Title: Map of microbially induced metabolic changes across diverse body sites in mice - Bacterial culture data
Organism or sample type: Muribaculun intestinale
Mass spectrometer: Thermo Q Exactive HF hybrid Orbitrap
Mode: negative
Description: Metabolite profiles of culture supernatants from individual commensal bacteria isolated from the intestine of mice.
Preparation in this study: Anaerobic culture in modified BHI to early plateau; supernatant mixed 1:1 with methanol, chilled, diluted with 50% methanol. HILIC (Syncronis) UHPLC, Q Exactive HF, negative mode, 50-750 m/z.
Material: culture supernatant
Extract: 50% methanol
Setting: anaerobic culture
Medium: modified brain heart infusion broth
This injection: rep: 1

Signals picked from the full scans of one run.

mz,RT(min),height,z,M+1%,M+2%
100.914,1.89,3.0e4,-,-,-
116.681,1.89,2.6e4,-,-,-
116.714,1.89,2.3e4,-,-,-
236.917,1.89,1.8e4,-,-,-
271.962,1.89,1.7e4,-,-,-
232.938,1.89,1.7e4,-,-,-
116.687,1.89,1.6e4,-,-,-
226.801,1.89,1.4e4,-,-,-
117.352,1.89,1.3e4,-,-,-
237.914,1.90,5.0e4,-,-,-
117.358,1.90,2.5e4,-,-,-
117.002,1.90,2.5e4,-,-,-
279.008,1.90,2.0e4,-,-,-
96.960,1.90,1.8e4,-,-,-
116.682,1.91,1.5e4,-,-,-
117.046,1.92,4.0e4,-,-,-
144.030,1.92,1.6e4,-,-,-
226.071,1.93,3.0e4,-,-,-
144.066,1.93,1.9e4,-,-,-
397.034,1.93,1.3e4,-,-,-
117.928,1.93,1.2e4,-,-,-
85.999,1.94,2.5e4,-,-,-
316.868,1.94,1.3e4,-,-,-
274.999,1.94,1.1e4,-,-,-
171.831,1.97,2.9e4,-,-,-
169.834,1.97,2.8e4,-,-,-
118.004,1.97,1.2e4,-,-,-
148.952,1.98,8.7e4,-,-,-
171.830,1.98,2.1e4,-,-,-
281.853,1.98,1.8e4,-,-,-
115.944,1.99,1.4e4,-,-,-
84.009,2.00,6.8e4,-,-,-
155.865,2.00,4.5e4,-,-,-
83.025,2.00,4.0e4,-,-,-
284.931,2.00,3.6e4,1,14,-
153.868,2.01,7.4e4,-,-,-
527.249,2.01,3.0e4,-,-,-
100.914,2.01,1.9e4,-,-,-
144.066,2.02,4.9e4,-,-,-
185.006,2.02,4.2e4,-,-,-
115.943,2.02,1.6e4,-,-,-
117.043,2.04,5.5e4,-,-,-
116.996,2.04,5.1e4,-,-,-
100.952,2.04,1.8e4,-,-,-
75.008,2.04,1.5e4,-,-,-
117.042,2.05,3.1e4,-,-,-
100.914,2.06,1.8e4,-,-,-
115.897,2.06,1.3e4,-,-,-
117.042,2.07,4.4e4,-,-,-
139.001,2.10,5.3e4,-,-,-
230.102,2.11,2.1e4,1,13,-
209.066,2.11,1.3e4,-,-,-
202.907,2.12,1.3e4,-,-,-
235.819,2.12,1.3e4,-,-,-
224.017,2.14,1.5e4,-,-,-
226.119,2.15,5.6e4,-,-,-
212.055,2.15,2.7e4,1,12,-
146.927,2.15,1.4e4,-,-,-
234.819,2.16,6.8e4,-,-,-
236.816,2.16,1.8e4,-,-,-
227.103,2.17,2.6e4,-,-,-
83.025,2.19,5.1e4,-,-,-
116.995,2.19,2.9e4,-,-,-
201.858,2.19,2.0e4,-,-,-
115.897,2.19,1.7e4,-,-,-
200.858,2.20,9.4e4,-,-,-
192.066,2.20,3.4e4,-,-,-
190.050,2.21,2.3e4,-,-,-
365.095,2.23,1.1e4,-,-,-
117.919,2.24,6.8e4,-,-,-
357.165,2.24,1.2e4,-,-,-
90.009,2.25,3.8e4,-,-,-
259.042,2.25,1.9e4,-,-,-
119.010,2.25,1.3e4,-,-,-
115.897,2.26,1.3e4,-,-,-
101.024,2.28,2.7e4,-,-,-
119.058,2.28,1.4e4,-,-,-
100.914,2.29,1.9e4,-,-,-
218.959,2.30,9.5e4,-,-,-
452.213,2.30,1.2e4,-,-,-
226.084,2.31,1.4e4,-,-,-
473.163,2.31,1.2e4,1,33,-
59.013,2.34,8.7e4,-,-,-
261.058,2.34,1.8e4,-,-,-
239.076,2.34,1.7e4,-,-,-
119.010,2.34,1.4e4,-,-,-
451.181,2.35,6.3e4,1,21,-
293.074,2.35,3.4e4,1,12,-
345.129,2.35,3.4e4,1,18,-
325.012,2.35,3.0e4,-,-,-
259.074,2.35,2.1e4,1,13,-
204.050,2.35,1.5e4,-,-,-
489.194,2.35,1.3e4,1,29,-
181.097,2.35,1.3e4,-,-,-
341.043,2.35,1.1e4,-,-,-
467.212,2.36,6.1e4,1,24,-
141.019,2.36,2.2e4,-,-,-
483.244,2.36,1.9e4,1,21,-
171.040,2.36,1.4e4,-,-,-
367.110,2.36,1.3e4,1,17,-
